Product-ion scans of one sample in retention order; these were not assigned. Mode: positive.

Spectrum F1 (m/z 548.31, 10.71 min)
- 133.086 <100>
- 367.211 <50>
- 293.138 <40>
- 177.113 <27>
- 251.091 <18>
- 531.279 <15>
- 203.107 <13>
- 323.186 <13>
- 277.179 <12>
- 167.070 <11>

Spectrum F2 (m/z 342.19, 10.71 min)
- 175.075 <100>
- 98.985 <70>
- 174.992 <34>
- 89.060 <19>
- 105.034 <16>
- 133.086 <13>
- 176.079 <13>
- 219.101 <7>
- 251.000 <7>
- 113.060 <4>

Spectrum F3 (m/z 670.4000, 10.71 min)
- 241.143 <100>
- 239.128 <72>
- 197.117 <57>
- 195.102 <31>
- 179.107 <24>
- 151.112 <14>
- 177.091 <13>
- 240.131 <11>
- 177.112 <11>
- 149.096 <8>

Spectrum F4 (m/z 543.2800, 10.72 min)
- 173.060 <100>
- 217.086 <26>
- 113.060 <23>
- 133.086 <19>
- 175.076 <17>
- 174.063 <12>
- 189.091 <8>
- 219.102 <7>
- 367.212 <5>
- 145.065 <5>

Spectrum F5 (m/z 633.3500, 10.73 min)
- 173.060 <100>
- 133.086 <45>
- 175.076 <35>
- 219.102 <22>
- 217.086 <22>
- 174.063 <16>
- 177.112 <11>
- 239.128 <9>
- 633.350 <7>
- 241.143 <7>

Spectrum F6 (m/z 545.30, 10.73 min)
- 173.060 <100>
- 113.060 <51>
- 133.086 <36>
- 175.076 <31>
- 217.086 <22>
- 174.063 <14>
- 219.102 <13>
- 177.113 <9>
- 189.091 <7>
- 367.210 <7>

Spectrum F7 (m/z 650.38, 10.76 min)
- 173.060 <100>
- 175.076 <31>
- 217.086 <20>
- 174.063 <16>
- 219.102 <14>
- 367.211 <8>
- 241.107 <7>
- 201.091 <7>
- 239.128 <6>
- 177.112 <5>

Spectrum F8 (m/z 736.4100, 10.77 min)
- 173.060 <100>
- 175.075 <31>
- 217.086 <31>
- 367.211 <31>
- 201.091 <31>
- 351.180 <20>
- 219.102 <19>
- 239.127 <13>
- 174.063 <12>
- 177.112 <10>

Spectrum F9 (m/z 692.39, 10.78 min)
- 173.060 <100>
- 217.086 <27>
- 175.075 <26>
- 367.211 <25>
- 219.101 <13>
- 174.063 <12>
- 351.180 <11>
- 201.091 <9>
- 277.180 <7>
- 239.128 <7>

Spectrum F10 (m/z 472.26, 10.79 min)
- 175.075 <100>
- 173.060 <47>
- 105.034 <26>
- 133.086 <26>
- 113.060 <24>
- 219.101 <24>
- 217.086 <11>
- 251.091 <11>
- 174.063 <6>
- 177.112 <6>

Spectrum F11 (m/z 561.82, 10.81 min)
- 173.060 <100>
- 175.075 <56>
- 133.086 <26>
- 217.086 <23>
- 219.102 <20>
- 174.063 <15>
- 367.211 <11>
- 176.079 <8>
- 201.091 <6>
- 177.113 <6>

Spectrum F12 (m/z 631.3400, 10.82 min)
- 173.060 <100>
- 217.086 <16>
- 174.063 <12>
- 133.086 <8>
- 145.065 <6>
- 175.076 <5>

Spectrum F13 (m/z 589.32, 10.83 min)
- 173.060 <100>
- 217.086 <31>
- 133.086 <25>
- 175.076 <21>
- 174.063 <16>
- 189.091 <12>
- 219.102 <12>
- 218.089 <7>
- 145.065 <6>
- 177.113 <5>

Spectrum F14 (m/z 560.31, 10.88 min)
- 173.060 <100>
- 175.075 <53>
- 217.086 <24>
- 133.086 <21>
- 219.102 <17>
- 174.063 <14>
- 367.211 <12>
- 251.091 <7>
- 177.112 <5>
- 201.091 <5>

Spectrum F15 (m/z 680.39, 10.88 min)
- 293.138 <100>
- 203.107 <47>
- 177.112 <42>
- 241.106 <40>
- 225.112 <34>
- 265.144 <31>
- 173.060 <28>
- 241.143 <28>
- 399.201 <27>
- 175.112 <26>

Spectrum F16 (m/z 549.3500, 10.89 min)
- 133.086 <100>
- 293.138 <47>
- 531.281 <41>
- 177.113 <31>
- 367.212 <27>
- 203.107 <22>
- 249.112 <21>
- 399.201 <19>
- 253.106 <18>
- 225.112 <18>

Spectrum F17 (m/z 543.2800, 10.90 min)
- 173.060 <100>
- 113.060 <78>
- 133.086 <53>
- 175.076 <46>
- 217.086 <22>
- 219.102 <21>
- 367.212 <13>
- 174.063 <13>
- 253.108 <11>
- 225.112 <9>

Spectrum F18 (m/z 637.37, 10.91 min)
- 133.086 <100>
- 293.138 <59>
- 203.107 <35>
- 177.113 <26>
- 367.211 <26>
- 265.143 <23>
- 249.112 <21>
- 241.143 <19>
- 399.201 <17>
- 175.112 <15>

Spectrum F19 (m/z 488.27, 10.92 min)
- 133.086 <100>
- 113.060 <79>
- 176.094 <49>
- 177.114 <19>
- 171.083 <12>
- 235.133 <11>
- 167.070 <11>
- 175.076 <11>
- 225.111 <11>
- 217.123 <11>

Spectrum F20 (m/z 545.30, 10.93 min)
- 113.060 <100>
- 133.086 <79>
- 175.075 <79>
- 173.060 <76>
- 219.102 <35>
- 217.086 <18>
- 177.113 <18>
- 174.063 <11>
- 176.078 <10>
- 239.127 <9>

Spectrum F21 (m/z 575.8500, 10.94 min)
- 133.086 <100>
- 367.211 <92>
- 323.185 <26>
- 277.179 <26>
- 293.138 <25>
- 177.113 <22>
- 203.107 <17>
- 173.060 <14>
- 295.190 <13>
- 305.175 <12>

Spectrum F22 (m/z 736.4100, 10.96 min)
- 173.060 <100>
- 133.086 <23>
- 217.086 <21>
- 113.060 <21>
- 105.034 <17>
- 175.075 <16>
- 174.063 <12>
- 367.211 <9>
- 219.102 <8>
- 351.180 <6>

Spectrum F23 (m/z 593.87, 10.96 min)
- 133.086 <100>
- 293.138 <72>
- 575.306 <30>
- 285.009 <29>
- 203.107 <27>
- 367.211 <25>
- 177.112 <24>
- 265.143 <21>
- 249.111 <19>
- 399.201 <18>

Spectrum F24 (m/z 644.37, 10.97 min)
- 255.138 <100>
- 133.086 <76>
- 211.148 <44>
- 209.133 <37>
- 327.159 <32>
- 173.060 <25>
- 256.141 <20>
- 177.113 <19>
- 237.128 <19>
- 169.101 <17>

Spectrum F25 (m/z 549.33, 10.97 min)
- 133.086 <100>
- 293.138 <51>
- 531.280 <38>
- 253.107 <35>
- 177.113 <27>
- 225.112 <23>
- 367.211 <22>
- 203.107 <18>
- 399.201 <17>
- 265.143 <15>

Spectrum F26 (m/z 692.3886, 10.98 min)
- 173.060 <100>
- 217.086 <17>
- 89.060 <15>
- 174.063 <12>
- 105.034 <8>
- 133.086 <5>
- 175.076 <5>
- 145.065 <5>
- 189.091 <4>

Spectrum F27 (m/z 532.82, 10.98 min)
- 367.211 <100>
- 133.086 <50>
- 323.185 <45>
- 113.060 <36>
- 277.180 <32>
- 295.190 <27>
- 249.185 <21>
- 176.094 <16>
- 305.175 <15>
- 177.114 <11>

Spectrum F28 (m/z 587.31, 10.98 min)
- 173.060 <100>
- 133.086 <48>
- 175.076 <38>
- 217.086 <26>
- 219.102 <20>
- 367.212 <16>
- 174.063 <11>
- 177.113 <11>
- 189.091 <8>
- 241.143 <6>

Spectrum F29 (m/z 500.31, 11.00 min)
- 113.060 <100>
- 175.075 <95>
- 133.086 <82>
- 105.034 <47>
- 176.094 <45>
- 173.060 <44>
- 219.101 <33>
- 177.113 <15>
- 235.132 <13>
- 217.122 <11>

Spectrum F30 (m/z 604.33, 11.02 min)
- 173.060 <100>
- 367.212 <56>
- 175.075 <52>
- 217.086 <28>
- 133.086 <25>
- 219.102 <21>
- 277.180 <16>
- 174.063 <13>
- 305.174 <12>
- 323.185 <10>

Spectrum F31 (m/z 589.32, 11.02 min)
- 173.060 <100>
- 133.086 <80>
- 175.075 <78>
- 219.101 <40>
- 217.086 <25>
- 177.113 <18>
- 174.063 <15>
- 239.127 <12>
- 176.079 <11>
- 241.143 <10>

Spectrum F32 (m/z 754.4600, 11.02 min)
- 367.211 <100>
- 277.180 <26>
- 368.215 <23>
- 323.187 <19>
- 249.185 <12>
- 305.175 <10>
- 295.191 <10>
- 239.127 <9>
- 259.169 <9>
- 241.142 <7>

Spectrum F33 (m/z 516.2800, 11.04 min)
- 175.075 <100>
- 173.060 <44>
- 219.101 <30>
- 133.086 <20>
- 113.060 <19>
- 217.086 <11>
- 367.211 <9>
- 174.063 <5>
- 501.269 <5>
- 277.179 <5>

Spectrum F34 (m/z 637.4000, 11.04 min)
- 133.086 <100>
- 293.138 <87>
- 203.106 <44>
- 367.211 <42>
- 265.143 <27>
- 177.112 <26>
- 619.331 <25>
- 399.200 <24>
- 249.112 <22>
- 294.141 <20>

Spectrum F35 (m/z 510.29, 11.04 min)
- 133.086 <100>
- 176.094 <69>
- 113.060 <65>
- 177.112 <17>
- 235.133 <17>
- 217.122 <15>
- 279.159 <11>
- 307.154 <11>
- 189.127 <11>
- 253.107 <9>

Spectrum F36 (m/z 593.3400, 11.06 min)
- 133.086 <100>
- 293.138 <67>
- 203.107 <28>
- 575.305 <24>
- 177.113 <23>
- 285.009 <19>
- 265.143 <18>
- 367.212 <17>
- 249.112 <16>
- 399.202 <15>

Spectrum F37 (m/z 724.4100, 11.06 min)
- 293.138 <100>
- 203.107 <56>
- 177.112 <42>
- 225.112 <31>
- 173.060 <31>
- 265.143 <30>
- 241.143 <28>
- 239.127 <27>
- 175.112 <25>
- 249.112 <24>

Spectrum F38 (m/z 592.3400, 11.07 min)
- 133.086 <100>
- 293.138 <72>
- 177.113 <25>
- 575.306 <23>
- 203.107 <22>
- 367.211 <20>
- 265.143 <16>
- 225.112 <16>
- 249.112 <16>
- 253.107 <16>

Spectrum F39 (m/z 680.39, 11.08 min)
- 293.138 <100>
- 203.107 <52>
- 177.112 <41>
- 265.143 <36>
- 249.112 <33>
- 275.127 <29>
- 243.122 <26>
- 247.133 <25>
- 367.212 <24>
- 175.111 <23>

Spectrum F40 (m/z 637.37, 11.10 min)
- 293.138 <100>
- 133.086 <97>
- 203.107 <39>
- 619.332 <28>
- 265.143 <27>
- 177.112 <26>
- 294.142 <25>
- 399.201 <25>
- 367.211 <23>
- 249.112 <23>

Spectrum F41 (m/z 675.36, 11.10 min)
- 173.060 <100>
- 217.086 <37>
- 175.076 <14>
- 174.063 <13>
- 189.091 <13>
- 219.102 <11>
- 241.143 <8>
- 177.113 <8>
- 239.128 <7>
- 145.065 <7>

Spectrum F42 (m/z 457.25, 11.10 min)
- 113.060 <100>
- 133.086 <77>
- 175.075 <73>
- 105.034 <36>
- 177.102 <27>
- 173.060 <23>
- 219.102 <21>
- 219.137 <13>
- 163.148 <11>
- 209.153 <10>

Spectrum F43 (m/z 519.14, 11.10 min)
- 175.075 <100>
- 133.086 <37>
- 113.060 <33>
- 219.102 <28>
- 299.061 <15>
- 176.079 <14>
- 253.107 <10>
- 177.112 <8>
- 225.112 <8>
- 203.107 <7>

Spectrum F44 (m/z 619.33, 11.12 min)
- 133.086 <100>
- 293.138 <40>
- 203.106 <26>
- 177.112 <24>
- 367.211 <21>
- 173.060 <19>
- 365.196 <18>
- 175.111 <17>
- 239.127 <15>
- 265.143 <13>

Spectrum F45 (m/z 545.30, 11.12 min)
- 113.060 <100>
- 133.086 <95>
- 175.075 <82>
- 173.060 <38>
- 219.101 <34>
- 176.094 <34>
- 177.113 <19>
- 217.122 <14>
- 235.133 <13>
- 189.127 <11>

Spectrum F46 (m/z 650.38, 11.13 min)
- 173.060 <100>
- 175.075 <89>
- 133.086 <56>
- 113.060 <53>
- 105.034 <41>
- 219.102 <33>
- 367.211 <25>
- 217.086 <24>
- 174.063 <15>
- 239.127 <11>

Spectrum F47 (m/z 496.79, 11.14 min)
- 133.086 <100>
- 113.060 <92>
- 177.101 <48>
- 219.138 <20>
- 209.153 <17>
- 177.113 <17>
- 253.107 <16>
- 281.174 <12>
- 225.112 <11>
- 237.148 <11>

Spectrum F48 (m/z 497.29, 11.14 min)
- 133.086 <100>
- 113.060 <74>
- 177.101 <49>
- 209.153 <18>
- 219.138 <18>
- 253.106 <16>
- 177.113 <13>
- 173.060 <12>
- 163.148 <11>
- 237.148 <10>

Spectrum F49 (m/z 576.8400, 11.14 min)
- 367.211 <100>
- 323.185 <28>
- 133.086 <22>
- 277.179 <20>
- 295.190 <18>
- 249.185 <15>
- 368.215 <9>
- 305.174 <9>
- 176.094 <7>
- 259.169 <6>

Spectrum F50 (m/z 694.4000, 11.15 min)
- 173.060 <100>
- 175.075 <49>
- 217.086 <33>
- 219.102 <26>
- 367.211 <19>
- 174.063 <17>
- 239.127 <10>
- 177.112 <9>
- 189.091 <8>
- 241.143 <8>

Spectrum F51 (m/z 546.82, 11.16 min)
- 133.086 <100>
- 175.075 <41>
- 176.093 <27>
- 177.113 <26>
- 399.202 <22>
- 293.139 <21>
- 219.102 <17>
- 531.282 <15>
- 355.175 <11>
- 367.211 <10>

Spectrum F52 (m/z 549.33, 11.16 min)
- 133.086 <100>
- 177.112 <29>
- 253.107 <25>
- 293.138 <22>
- 399.200 <18>
- 225.112 <15>
- 167.070 <15>
- 531.281 <15>
- 367.211 <12>
- 267.158 <12>

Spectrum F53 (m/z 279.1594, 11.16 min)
- 149.023 <100>
- 179.000 <52>
- 118.943 <26>
- 160.989 <26>
- 136.953 <21>
- 176.984 <18>
- 57.071 <17>
- 158.974 <12>
- 150.027 <10>
- 90.948 <6>

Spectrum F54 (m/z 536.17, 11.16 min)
- 113.060 <100>
- 299.061 <90>
- 133.086 <87>
- 367.211 <47>
- 300.062 <24>
- 167.055 <21>
- 239.127 <20>
- 323.185 <20>
- 277.180 <19>
- 344.976 <18>

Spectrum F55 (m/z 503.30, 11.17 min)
- 113.060 <100>
- 133.086 <90>
- 175.075 <44>
- 105.034 <23>
- 177.101 <21>
- 253.107 <15>
- 177.113 <15>
- 219.138 <14>
- 219.102 <13>
- 209.154 <11>

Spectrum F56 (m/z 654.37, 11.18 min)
- 113.060 <100>
- 133.086 <31>
- 243.122 <28>
- 199.096 <17>
- 241.143 <13>
- 197.117 <11>
- 179.106 <7>
- 114.063 <7>
- 241.106 <6>
- 177.113 <6>

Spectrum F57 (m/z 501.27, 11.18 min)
- 113.060 <100>
- 133.086 <86>
- 175.075 <54>
- 105.034 <32>
- 177.101 <28>
- 173.060 <26>
- 219.102 <17>
- 219.137 <15>
- 209.153 <12>
- 177.113 <12>

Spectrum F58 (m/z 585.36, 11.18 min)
- 133.086 <100>
- 173.060 <73>
- 176.094 <46>
- 583.311 <33>
- 241.143 <31>
- 177.113 <26>
- 253.106 <24>
- 197.117 <21>
- 217.086 <19>
- 225.112 <16>

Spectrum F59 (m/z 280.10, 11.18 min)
- 179.000 <100>
- 149.023 <99>
- 160.989 <43>
- 176.984 <20>
- 118.943 <18>
- 136.953 <15>
- 158.974 <14>
- 150.027 <10>
- 180.002 <7>
- 113.060 <7>

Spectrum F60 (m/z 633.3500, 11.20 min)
- 133.086 <100>
- 173.060 <91>
- 175.075 <83>
- 219.101 <55>
- 217.086 <25>
- 177.113 <24>
- 239.128 <17>
- 241.143 <15>
- 174.063 <15>
- 241.107 <13>

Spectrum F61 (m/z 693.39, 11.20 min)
- 173.060 <100>
- 175.075 <49>
- 217.086 <31>
- 367.211 <27>
- 219.101 <26>
- 174.063 <15>
- 239.127 <10>
- 201.091 <8>
- 189.091 <8>
- 277.180 <7>

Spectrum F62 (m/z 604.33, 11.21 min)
- 175.075 <100>
- 173.060 <84>
- 219.101 <38>
- 367.211 <34>
- 133.086 <27>
- 217.086 <23>
- 174.063 <10>
- 277.179 <9>
- 589.322 <8>
- 239.128 <7>

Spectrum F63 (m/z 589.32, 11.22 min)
- 175.075 <100>
- 133.086 <84>
- 173.060 <55>
- 219.101 <50>
- 176.094 <22>
- 241.106 <19>
- 177.113 <18>
- 176.079 <13>
- 217.086 <13>
- 239.127 <10>

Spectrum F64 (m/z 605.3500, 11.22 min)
- 175.075 <100>
- 173.060 <58>
- 219.101 <38>
- 367.211 <33>
- 133.086 <29>
- 217.086 <15>
- 277.180 <11>
- 176.079 <10>
- 177.112 <8>
- 174.063 <8>

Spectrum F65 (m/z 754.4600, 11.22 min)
- 367.211 <100>
- 277.180 <24>
- 368.215 <23>
- 323.186 <18>
- 249.185 <12>
- 305.175 <11>
- 295.191 <10>
- 239.127 <9>
- 259.169 <8>
- 177.112 <6>

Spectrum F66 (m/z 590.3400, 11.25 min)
- 133.086 <100>
- 175.075 <76>
- 219.101 <36>
- 176.094 <30>
- 293.138 <27>
- 177.113 <26>
- 307.154 <15>
- 241.106 <13>
- 217.122 <13>
- 235.133 <13>

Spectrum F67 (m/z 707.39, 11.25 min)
- 293.138 <100>
- 203.107 <87>
- 175.112 <51>
- 173.060 <48>
- 177.112 <47>
- 265.143 <42>
- 239.127 <35>
- 247.132 <33>
- 221.118 <26>
- 249.111 <26>

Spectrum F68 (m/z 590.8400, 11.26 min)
- 133.086 <100>
- 175.075 <48>
- 293.138 <31>
- 219.101 <24>
- 177.113 <19>
- 176.094 <19>
- 575.307 <15>
- 285.009 <11>
- 265.143 <10>
- 203.107 <10>

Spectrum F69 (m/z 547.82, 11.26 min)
- 133.086 <100>
- 175.076 <34>
- 177.114 <22>
- 219.102 <17>
- 253.107 <16>
- 533.298 <14>
- 293.139 <12>
- 219.137 <12>
- 531.279 <11>
- 176.094 <11>

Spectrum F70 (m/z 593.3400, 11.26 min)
- 133.086 <100>
- 285.009 <30>
- 293.139 <29>
- 177.112 <24>
- 355.070 <15>
- 203.107 <12>
- 239.095 <12>
- 367.211 <12>
- 243.122 <12>
- 577.324 <11>

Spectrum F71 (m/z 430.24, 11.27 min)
- 175.075 <100>
- 219.101 <24>
- 105.034 <18>
- 176.079 <13>
- 133.086 <6>
- 113.060 <5>

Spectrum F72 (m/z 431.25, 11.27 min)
- 175.075 <100>
- 219.101 <24>
- 105.034 <20>
- 176.079 <14>
- 133.086 <6>
- 113.060 <5>

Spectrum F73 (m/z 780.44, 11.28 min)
- 173.060 <100>
- 217.086 <46>
- 367.212 <23>
- 175.076 <13>
- 189.091 <12>
- 174.063 <12>
- 732.347 <11>
- 219.102 <8>
- 239.127 <8>
- 733.348 <7>

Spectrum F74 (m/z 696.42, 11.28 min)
- 175.075 <100>
- 243.122 <89>
- 219.102 <53>
- 199.096 <38>
- 241.107 <34>
- 241.143 <29>
- 239.127 <25>
- 197.117 <23>
- 367.211 <21>
- 368.215 <20>

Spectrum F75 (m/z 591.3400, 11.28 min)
- 133.086 <100>
- 175.076 <41>
- 293.138 <32>
- 219.102 <22>
- 177.113 <21>
- 176.094 <21>
- 285.009 <15>
- 367.212 <15>
- 203.107 <12>
- 399.201 <12>

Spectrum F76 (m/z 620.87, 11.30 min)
- 367.211 <100>
- 323.185 <27>
- 277.179 <23>
- 295.190 <15>
- 249.184 <13>
- 133.086 <12>
- 368.215 <11>
- 305.174 <9>
- 259.169 <7>
- 176.094 <4>

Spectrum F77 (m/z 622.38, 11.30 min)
- 367.211 <100>
- 323.185 <27>
- 277.179 <26>
- 368.214 <24>
- 295.190 <17>
- 249.185 <16>
- 133.086 <11>
- 305.174 <11>
- 259.169 <7>
- 278.183 <6>

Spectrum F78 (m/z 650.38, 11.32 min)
- 175.075 <100>
- 113.060 <59>
- 133.086 <55>
- 173.060 <47>
- 105.034 <41>
- 219.102 <35>
- 367.211 <28>
- 241.106 <14>
- 176.079 <14>
- 217.086 <13>

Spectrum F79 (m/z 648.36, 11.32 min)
- 367.211 <100>
- 173.060 <99>
- 175.075 <94>
- 219.102 <51>
- 277.180 <32>
- 217.086 <28>
- 368.214 <23>
- 249.185 <20>
- 323.185 <14>
- 259.169 <13>

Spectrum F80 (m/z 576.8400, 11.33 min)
- 133.086 <100>
- 367.211 <91>
- 323.185 <33>
- 177.101 <24>
- 277.180 <22>
- 176.094 <20>
- 177.113 <20>
- 219.138 <19>
- 295.190 <15>
- 249.186 <13>

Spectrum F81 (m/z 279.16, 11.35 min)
- 179.000 <100>
- 149.023 <91>
- 160.989 <41>
- 176.985 <24>
- 118.943 <16>
- 136.953 <15>
- 158.974 <14>
- 150.027 <9>
- 180.002 <7>
- 113.060 <6>

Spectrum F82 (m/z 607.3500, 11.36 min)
- 175.075 <100>
- 367.211 <43>
- 133.086 <41>
- 219.101 <40>
- 176.079 <14>
- 277.179 <14>
- 368.214 <12>
- 249.185 <11>
- 177.114 <10>
- 591.338 <8>

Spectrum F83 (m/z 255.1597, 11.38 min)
- 209.154 <100>
- 255.159 <57>
- 191.143 <21>
- 123.117 <19>
- 210.157 <15>
- 109.102 <15>
- 237.148 <12>
- 167.107 <10>
- 153.091 <10>
- 149.132 <9>

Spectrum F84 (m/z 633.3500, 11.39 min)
- 175.076 <100>
- 133.086 <83>
- 219.102 <63>
- 173.060 <53>
- 176.094 <21>
- 177.113 <21>
- 239.127 <16>
- 217.086 <15>
- 241.144 <14>
- 217.122 <14>

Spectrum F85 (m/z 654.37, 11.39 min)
- 113.060 <100>
- 133.086 <46>
- 243.122 <22>
- 241.143 <13>
- 199.096 <12>
- 241.107 <11>
- 197.117 <11>
- 179.107 <8>
- 114.063 <7>
- 105.034 <7>

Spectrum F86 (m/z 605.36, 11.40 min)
- 175.075 <100>
- 367.211 <43>
- 219.102 <38>
- 173.060 <31>
- 133.086 <22>
- 277.180 <14>
- 368.215 <10>
- 176.079 <10>
- 249.185 <9>
- 217.086 <8>

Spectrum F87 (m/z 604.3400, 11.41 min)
- 175.075 <100>
- 367.211 <55>
- 173.060 <45>
- 219.102 <40>
- 133.086 <25>
- 277.180 <17>
- 217.086 <12>
- 368.215 <12>
- 249.185 <11>
- 323.186 <8>

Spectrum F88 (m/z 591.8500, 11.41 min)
- 133.086 <100>
- 175.075 <25>
- 177.112 <22>
- 293.138 <19>
- 285.009 <17>
- 399.201 <16>
- 355.175 <13>
- 219.102 <11>
- 267.158 <11>
- 367.210 <10>

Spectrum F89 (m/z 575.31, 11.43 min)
- 133.086 <100>
- 177.112 <19>
- 177.101 <19>
- 176.094 <14>
- 175.075 <13>
- 219.138 <13>
- 173.060 <10>
- 167.070 <10>
- 203.107 <10>
- 281.174 <9>

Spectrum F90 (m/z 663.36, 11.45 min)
- 113.060 <100>
- 133.086 <91>
- 105.034 <23>
- 177.112 <16>
- 176.094 <13>
- 203.107 <11>
- 153.091 <10>
- 175.112 <10>
- 173.060 <10>
- 293.138 <10>

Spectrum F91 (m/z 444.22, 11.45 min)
- 175.075 <100>
- 359.028 <56>
- 133.086 <42>
- 113.060 <33>
- 105.034 <28>
- 167.056 <23>
- 360.029 <19>
- 219.102 <16>
- 176.079 <13>
- 149.045 <12>

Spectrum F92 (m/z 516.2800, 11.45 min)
- 175.075 <100>
- 219.101 <29>
- 173.060 <12>
- 133.086 <11>
- 113.060 <8>

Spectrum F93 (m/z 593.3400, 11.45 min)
- 133.086 <100>
- 285.009 <27>
- 177.112 <22>
- 577.321 <20>
- 293.138 <16>
- 177.101 <15>
- 219.138 <14>
- 355.069 <13>
- 267.158 <12>
- 399.200 <12>

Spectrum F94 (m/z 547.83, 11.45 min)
- 133.086 <100>
- 175.075 <57>
- 177.115 <23>
- 219.102 <21>
- 176.079 <13>
- 167.070 <13>
- 177.101 <13>
- 219.138 <12>
- 293.138 <11>
- 225.112 <11>

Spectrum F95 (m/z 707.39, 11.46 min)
- 365.196 <100>
- 293.138 <48>
- 177.113 <40>
- 173.060 <35>
- 203.107 <30>
- 239.127 <26>
- 367.211 <25>
- 175.112 <25>
- 167.070 <21>
- 293.174 <19>

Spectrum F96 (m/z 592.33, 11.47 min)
- 133.086 <100>
- 177.101 <21>
- 293.138 <20>
- 177.113 <20>
- 285.009 <20>
- 219.138 <19>
- 281.174 <14>
- 175.075 <14>
- 577.322 <13>
- 241.143 <12>

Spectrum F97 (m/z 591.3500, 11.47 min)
- 133.086 <100>
- 175.075 <44>
- 219.102 <22>
- 177.101 <21>
- 293.139 <21>
- 219.138 <19>
- 177.113 <17>
- 281.175 <15>
- 285.009 <15>
- 209.153 <12>

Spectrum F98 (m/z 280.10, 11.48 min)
- 179.000 <100>
- 149.023 <96>
- 160.989 <40>
- 176.985 <20>
- 118.943 <17>
- 136.953 <16>
- 158.974 <11>
- 150.027 <10>
- 180.002 <7>
- 113.060 <5>

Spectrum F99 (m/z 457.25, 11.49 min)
- 175.075 <100>
- 105.034 <46>
- 219.101 <31>
- 113.060 <24>
- 133.086 <18>
- 176.079 <13>
- 173.060 <6>
- 220.105 <5>

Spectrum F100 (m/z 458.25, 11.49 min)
- 175.075 <100>
- 105.034 <47>
- 219.101 <29>
- 113.060 <27>
- 133.086 <23>
- 176.079 <15>
- 173.060 <5>
- 220.105 <5>
- 177.113 <5>

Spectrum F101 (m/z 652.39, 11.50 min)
- 175.075 <100>
- 113.060 <76>
- 133.086 <67>
- 105.034 <44>
- 219.102 <35>
- 368.215 <19>
- 176.079 <16>
- 367.212 <15>
- 241.143 <12>
- 177.114 <10>

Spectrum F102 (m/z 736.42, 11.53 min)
- 367.211 <100>
- 173.060 <82>
- 175.075 <62>
- 219.102 <37>
- 217.086 <27>
- 277.180 <26>
- 239.128 <22>
- 368.215 <16>
- 249.185 <13>
- 177.112 <13>

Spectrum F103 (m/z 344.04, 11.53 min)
- 98.985 <100>
- 174.992 <15>
- 89.060 <11>
- 133.086 <4>

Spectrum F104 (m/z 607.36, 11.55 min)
- 175.075 <100>
- 133.086 <39>
- 219.102 <37>
- 176.079 <14>
- 177.114 <10>
- 367.211 <9>
- 591.336 <8>
- 219.136 <8>
- 220.105 <6>
- 281.175 <6>

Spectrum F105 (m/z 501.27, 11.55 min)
- 175.075 <100>
- 105.034 <47>
- 219.101 <32>
- 113.060 <26>
- 133.086 <24>
- 176.079 <13>
- 173.060 <7>
- 106.037 <5>
- 220.105 <4>
- 177.114 <4>

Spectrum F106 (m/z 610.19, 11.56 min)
- 133.086 <100>
- 355.070 <35>
- 285.009 <32>
- 241.143 <27>
- 177.115 <22>
- 175.075 <21>
- 239.094 <21>
- 197.117 <20>
- 591.338 <18>
- 219.138 <18>

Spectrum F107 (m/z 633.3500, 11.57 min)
- 175.075 <100>
- 133.086 <88>
- 219.102 <61>
- 173.060 <43>
- 219.136 <19>
- 177.101 <17>
- 177.113 <16>
- 281.175 <15>
- 241.143 <14>
- 239.128 <14>

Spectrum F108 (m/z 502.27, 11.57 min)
- 175.075 <100>
- 105.034 <51>
- 113.060 <43>
- 133.086 <34>
- 219.101 <34>
- 176.079 <14>
- 220.105 <5>
- 177.114 <5>
- 173.060 <4>

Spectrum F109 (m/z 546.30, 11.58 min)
- 175.075 <100>
- 113.060 <67>
- 133.086 <64>
- 219.101 <46>
- 176.079 <17>
- 177.114 <14>
- 293.139 <8>
- 220.105 <7>
- 173.060 <7>
- 219.134 <7>

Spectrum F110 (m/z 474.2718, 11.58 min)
- 175.075 <100>
- 105.034 <31>
- 219.101 <23>
- 176.079 <13>
- 89.060 <9>

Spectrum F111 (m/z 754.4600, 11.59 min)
- 367.211 <100>
- 277.180 <24>
- 368.215 <24>
- 323.185 <18>
- 249.185 <12>
- 295.191 <11>
- 305.175 <10>
- 259.169 <9>
- 278.183 <5>
- 324.189 <4>

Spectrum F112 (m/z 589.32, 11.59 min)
- 175.075 <100>
- 133.086 <66>
- 219.102 <49>
- 173.060 <22>
- 176.079 <13>
- 177.115 <12>
- 219.135 <8>
- 281.174 <8>
- 241.143 <7>
- 217.087 <7>

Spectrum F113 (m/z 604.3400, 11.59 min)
- 175.075 <100>
- 219.101 <41>
- 173.060 <25>
- 133.086 <20>
- 367.211 <19>
- 217.086 <9>
- 589.322 <7>
- 277.180 <6>
- 177.112 <5>
- 239.127 <4>

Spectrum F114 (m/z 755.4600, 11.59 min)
- 367.211 <100>
- 368.215 <27>
- 277.180 <24>
- 323.185 <18>
- 249.185 <12>
- 295.191 <11>
- 305.175 <11>
- 259.169 <9>
- 278.183 <5>
- 369.218 <5>

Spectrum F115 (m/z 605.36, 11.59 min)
- 175.075 <100>
- 219.102 <39>
- 173.060 <20>
- 133.086 <18>
- 367.211 <14>
- 176.079 <10>
- 589.322 <6>
- 217.086 <6>
- 177.113 <5>
- 277.180 <4>

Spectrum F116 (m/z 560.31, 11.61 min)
- 175.075 <100>
- 219.101 <35>
- 173.060 <13>
- 133.086 <12>
- 545.297 <4>
- 217.086 <4>

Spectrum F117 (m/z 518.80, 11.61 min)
- 175.075 <100>
- 219.102 <28>
- 176.079 <14>
- 133.086 <10>
- 113.060 <6>
- 220.105 <4>

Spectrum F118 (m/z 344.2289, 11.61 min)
- 98.985 <100>
- 89.060 <15>
- 174.992 <14>
- 133.086 <6>
- 105.034 <4>

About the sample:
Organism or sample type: Theonella swinhoei
Acquired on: Q Exactive
Preparation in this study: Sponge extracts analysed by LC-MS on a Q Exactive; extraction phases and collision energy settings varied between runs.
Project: Theonella swinhoei (white chemotype)
